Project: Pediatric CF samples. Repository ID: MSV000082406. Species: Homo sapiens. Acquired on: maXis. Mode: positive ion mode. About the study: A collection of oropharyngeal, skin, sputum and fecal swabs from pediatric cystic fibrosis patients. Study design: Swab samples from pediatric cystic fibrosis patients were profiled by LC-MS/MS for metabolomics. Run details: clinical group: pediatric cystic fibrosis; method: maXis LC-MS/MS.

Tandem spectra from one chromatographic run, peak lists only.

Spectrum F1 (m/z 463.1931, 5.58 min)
127.034[2%]
149.064[2%]
161.009[3%]
163.113[2%]
166.915[2%]
189.057[2%]
199.042[2%]
209.012[4%]
233.080[8%]
234.955[2%]
244.081[2%]
251.121[3%]
255.014[2%]
261.113[3%]
262.090[3%]
267.051[2%]
271.122[2%]
300.042[2%]
308.135[2%]
322.202[2%]
331.046[2%]
337.157[2%]
339.222[2%]
341.054[2%]
343.049[2%]
346.208[2%]
347.109[26%]
348.112[5%]
378.898[3%]
402.877[3%]
403.151[2%]
405.036[3%]
413.101[2%]
419.332[2%]
443.895[2%]
463.192[100%]

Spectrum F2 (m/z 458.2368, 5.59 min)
93.071[7%]
97.102[8%]
102.091[7%]
105.030[18%]
109.099[10%]
135.022[8%]
149.058[100%]
149.086[9%]
150.068[10%]
159.067[7%]
164.080[10%]
167.003[8%]
187.033[9%]
201.129[8%]
215.023[16%]
216.026[8%]
216.132[11%]
230.244[7%]
247.134[7%]
251.128[10%]
257.146[9%]
259.064[11%]
280.055[9%]
302.982[8%]
304.785[8%]
345.049[10%]
347.162[7%]
353.963[7%]
365.157[11%]
373.835[7%]
374.969[7%]
379.221[9%]
405.165[8%]
437.052[9%]
438.245[8%]
456.193[8%]

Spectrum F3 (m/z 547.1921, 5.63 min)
233.078[13%]
234.080[3%]
337.103[100%]
338.108[19%]

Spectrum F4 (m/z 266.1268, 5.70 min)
89.024[66%]
90.027[12%]
99.008[35%]
102.064[8%]
110.976[21%]
126.007[15%]
128.987[16%]
130.967[8%]
131.038[25%]
135.027[19%]
140.003[9%]
146.998[14%]
154.000[16%]
157.990[8%]
161.053[9%]
165.005[16%]
165.042[15%]
167.062[10%]
172.976[21%]
181.004[9%]
183.030[26%]
185.063[8%]
189.043[16%]
190.983[27%]
201.039[25%]
203.060[9%]
207.055[10%]
208.997[28%]
219.055[47%]
220.061[8%]
221.068[8%]
222.861[8%]
225.057[21%]
237.063[100%]
239.079[10%]
249.140[9%]

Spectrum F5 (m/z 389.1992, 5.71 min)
154.002[42%]
161.047[11%]
163.006[19%]
178.119[13%]
182.032[24%]
183.032[21%]
187.067[10%]
189.065[9%]
201.042[17%]
202.062[10%]
207.052[26%]
210.068[11%]
219.054[71%]
225.064[20%]
227.003[13%]
235.027[10%]
237.064[94%]
238.068[11%]
238.090[12%]
245.007[18%]
247.047[10%]
265.059[22%]
275.113[10%]
283.066[17%]
284.112[9%]
285.099[12%]
303.111[44%]
306.995[31%]
321.120[100%]
327.187[9%]
329.161[11%]
345.050[10%]
349.115[10%]
359.105[9%]
363.057[22%]
363.116[9%]

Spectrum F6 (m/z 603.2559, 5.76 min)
97.103[4%]
149.058[8%]
157.022[4%]
157.098[4%]
159.121[3%]
231.107[3%]
233.077[4%]
245.139[3%]
245.198[3%]
261.106[17%]
262.116[4%]
263.109[3%]
289.099[5%]
293.135[3%]
337.102[35%]
338.107[7%]
365.133[100%]
365.192[4%]
366.139[26%]
372.225[3%]
391.289[3%]
445.024[4%]
575.276[4%]

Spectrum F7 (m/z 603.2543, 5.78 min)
94.037[3%]
125.962[3%]
143.022[4%]
170.123[4%]
171.110[3%]
205.083[5%]
212.160[4%]
219.085[4%]
233.070[3%]
243.099[6%]
255.178[3%]
259.088[3%]
261.107[59%]
262.113[11%]
277.186[6%]
284.178[3%]
288.927[4%]
289.100[5%]
290.112[6%]
291.194[4%]
316.048[4%]
337.103[44%]
338.103[4%]
343.171[4%]
355.131[5%]
365.134[100%]
365.185[4%]
366.137[24%]
385.138[4%]
388.237[3%]
391.065[5%]
393.101[3%]
433.180[4%]
468.139[3%]
488.968[4%]
509.974[3%]

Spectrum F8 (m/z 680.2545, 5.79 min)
337.104[62%]
338.108[14%]
365.135[100%]
366.137[21%]
367.140[3%]

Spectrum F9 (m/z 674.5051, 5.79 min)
117.095[14%]
118.095[6%]
145.100[7%]
149.060[25%]
151.060[8%]
157.114[7%]
159.119[6%]
163.075[80%]
167.118[6%]
175.134[18%]
177.105[8%]
195.117[12%]
198.194[6%]
202.120[6%]
233.174[11%]
235.142[7%]
249.161[9%]
255.167[9%]
261.112[16%]
337.105[43%]
348.052[7%]
351.221[8%]
357.244[8%]
359.140[6%]
365.134[100%]
365.340[8%]
366.134[7%]
393.046[6%]
400.166[8%]
419.239[7%]
444.199[7%]
582.936[7%]
585.305[7%]
614.338[9%]
617.281[7%]
628.321[6%]

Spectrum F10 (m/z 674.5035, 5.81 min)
104.063[9%]
105.030[9%]
117.088[35%]
123.142[8%]
133.089[29%]
149.062[24%]
149.097[9%]
150.064[8%]
157.124[10%]
163.073[74%]
175.131[42%]
181.056[12%]
183.119[9%]
202.943[9%]
204.113[9%]
221.125[9%]
233.179[12%]
250.049[12%]
267.148[9%]
291.211[14%]
313.177[9%]
315.091[9%]
333.151[9%]
337.101[58%]
343.155[16%]
358.799[10%]
359.139[21%]
359.172[10%]
363.188[10%]
365.136[100%]
368.979[8%]
463.144[9%]
505.202[8%]
533.970[8%]
575.145[13%]
674.496[13%]

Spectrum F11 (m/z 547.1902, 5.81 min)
105.035[3%]
233.077[23%]
337.104[100%]
338.107[24%]
545.343[4%]

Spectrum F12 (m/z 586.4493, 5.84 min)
107.086[7%]
125.093[7%]
130.073[7%]
137.093[8%]
141.095[8%]
175.110[9%]
187.121[8%]
240.901[7%]
245.043[7%]
269.131[12%]
275.160[14%]
313.054[8%]
335.082[9%]
335.181[7%]
337.102[100%]
337.191[7%]
338.105[55%]
344.018[7%]
348.220[7%]
369.072[7%]
371.199[7%]
383.091[7%]
391.157[8%]
393.048[7%]
393.067[9%]
395.202[14%]
409.221[7%]
410.225[8%]
416.226[6%]
431.287[8%]
435.200[7%]
442.988[7%]
447.159[8%]
470.030[8%]
583.304[14%]
584.316[17%]

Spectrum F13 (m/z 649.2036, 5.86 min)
335.088[12%]
337.102[100%]
338.105[14%]

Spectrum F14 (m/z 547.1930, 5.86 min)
233.077[15%]
335.088[12%]
337.103[100%]
338.106[21%]
545.338[4%]

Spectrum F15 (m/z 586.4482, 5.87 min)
89.062[10%]
90.061[7%]
107.084[7%]
115.083[7%]
133.087[9%]
143.090[6%]
149.067[6%]
162.099[6%]
177.098[9%]
183.099[7%]
197.011[6%]
203.143[7%]
216.916[7%]
217.108[7%]
228.089[9%]
245.189[7%]
261.105[29%]
262.115[9%]
269.053[10%]
269.130[7%]
308.088[8%]
310.946[7%]
337.101[100%]
338.107[30%]
341.112[9%]
345.128[6%]
345.151[7%]
345.908[6%]
351.143[6%]
363.030[7%]
377.279[7%]
383.185[11%]
399.241[11%]
442.988[6%]
471.283[6%]
584.317[8%]

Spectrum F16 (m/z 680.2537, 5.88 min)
337.103[43%]
338.104[10%]
365.134[100%]
366.138[20%]

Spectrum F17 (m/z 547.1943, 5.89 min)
233.078[11%]
234.077[3%]
335.091[3%]
337.103[100%]
338.105[19%]

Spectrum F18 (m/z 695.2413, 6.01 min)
101.059[5%]
119.084[5%]
191.101[4%]
207.113[4%]
213.125[4%]
213.188[4%]
233.076[5%]
235.137[5%]
247.208[4%]
261.102[6%]
317.206[4%]
337.068[6%]
337.102[100%]
337.197[4%]
338.108[18%]
354.246[4%]
357.053[4%]
365.127[4%]
375.690[4%]
379.114[43%]
380.119[8%]
381.132[32%]
382.124[6%]
388.089[4%]
398.273[4%]
404.022[5%]
409.050[4%]
416.043[8%]
438.730[4%]
453.200[4%]
455.134[4%]
509.199[4%]
515.162[5%]
530.203[4%]
659.374[4%]
686.409[5%]

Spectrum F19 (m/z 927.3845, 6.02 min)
107.048[4%]
125.065[7%]
129.071[4%]
159.113[4%]
221.114[4%]
225.115[4%]
252.139[5%]
261.106[6%]
263.158[5%]
285.197[4%]
289.176[4%]
310.155[6%]
337.107[6%]
361.064[4%]
366.210[4%]
369.103[4%]
372.225[5%]
382.142[5%]
402.958[5%]
406.140[4%]
425.230[9%]
466.005[4%]
485.250[7%]
515.314[5%]
517.815[4%]
561.608[4%]
681.781[4%]
702.407[5%]
823.283[5%]
867.361[25%]
868.348[4%]
869.384[5%]
923.011[27%]
924.031[15%]
925.016[5%]
927.382[100%]

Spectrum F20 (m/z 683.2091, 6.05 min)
149.060[6%]
217.047[37%]
337.103[100%]
338.107[25%]
339.109[6%]
365.134[21%]
366.102[7%]
366.139[15%]
369.091[18%]

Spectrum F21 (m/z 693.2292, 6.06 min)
217.042[5%]
337.105[100%]
337.153[4%]
338.109[20%]
365.103[5%]
365.133[13%]
366.145[5%]
369.098[3%]
379.114[22%]
380.113[3%]
381.125[6%]
381.185[3%]

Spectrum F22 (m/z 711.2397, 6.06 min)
149.059[12%]
181.048[5%]
217.045[40%]
218.055[4%]
337.103[4%]
338.105[4%]
365.098[32%]
365.135[100%]
366.101[13%]
366.139[25%]
368.144[4%]
369.093[20%]
395.164[6%]

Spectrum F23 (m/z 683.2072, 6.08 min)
149.062[7%]
163.070[4%]
171.046[3%]
217.048[36%]
335.217[4%]
336.207[3%]
337.103[100%]
338.108[45%]
339.108[9%]
341.198[4%]
351.212[3%]
365.133[56%]
366.139[50%]
367.142[13%]
369.093[14%]
437.194[30%]
438.199[10%]

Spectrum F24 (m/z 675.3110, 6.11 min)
105.035[3%]
149.059[6%]
163.077[21%]
337.103[24%]
365.135[74%]
437.192[100%]
438.195[29%]

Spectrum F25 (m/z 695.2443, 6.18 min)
337.104[22%]
338.106[6%]
381.130[100%]
382.134[23%]
383.135[4%]

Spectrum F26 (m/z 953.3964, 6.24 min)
91.048[9%]
126.078[12%]
131.083[8%]
190.108[8%]
251.169[9%]
274.169[8%]
315.205[9%]
318.168[11%]
327.147[9%]
337.092[14%]
358.301[11%]
371.244[8%]
374.155[11%]
375.122[8%]
381.131[23%]
431.082[13%]
431.755[8%]
458.220[8%]
467.159[9%]
512.261[15%]
530.295[8%]
554.615[9%]
561.344[9%]
563.264[8%]
611.249[8%]
612.615[9%]
613.223[8%]
635.812[9%]
689.340[8%]
715.832[10%]
716.344[15%]
744.828[9%]
827.336[8%]
893.369[9%]
893.416[9%]
953.397[100%]

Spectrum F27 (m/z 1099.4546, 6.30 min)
168.033[5%]
169.077[7%]
213.111[5%]
227.142[5%]
233.081[8%]
234.078[6%]
237.163[6%]
261.106[6%]
267.086[5%]
304.168[5%]
318.295[5%]
337.105[11%]
381.124[9%]
418.243[7%]
445.208[5%]
455.169[5%]
459.278[5%]
463.165[5%]
478.274[5%]
517.287[5%]
618.537[7%]
657.308[6%]
659.994[5%]
698.272[8%]
719.351[6%]
732.406[8%]
807.937[6%]
843.251[6%]
897.434[5%]
908.558[5%]
910.040[5%]
977.443[6%]
982.817[6%]
1039.422[8%]
1097.514[5%]
1099.457[100%]

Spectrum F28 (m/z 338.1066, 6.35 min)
97.106[32%]
105.035[94%]
106.035[23%]
107.049[20%]
149.059[20%]
150.066[55%]
151.062[53%]
161.995[25%]
170.971[24%]
201.020[24%]
202.019[20%]
219.007[47%]
264.136[27%]
283.111[28%]
338.108[100%]

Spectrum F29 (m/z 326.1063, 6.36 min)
105.034[65%]
106.037[5%]
149.059[100%]
150.064[11%]
199.044[10%]
207.048[3%]
225.060[15%]
303.069[9%]
311.075[4%]

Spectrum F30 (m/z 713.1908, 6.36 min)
149.058[3%]
267.051[5%]
285.059[3%]
337.106[4%]
371.079[9%]
389.093[7%]
390.094[3%]
399.074[100%]
400.075[19%]
401.078[4%]
411.054[8%]
417.086[72%]
418.090[17%]
420.071[5%]
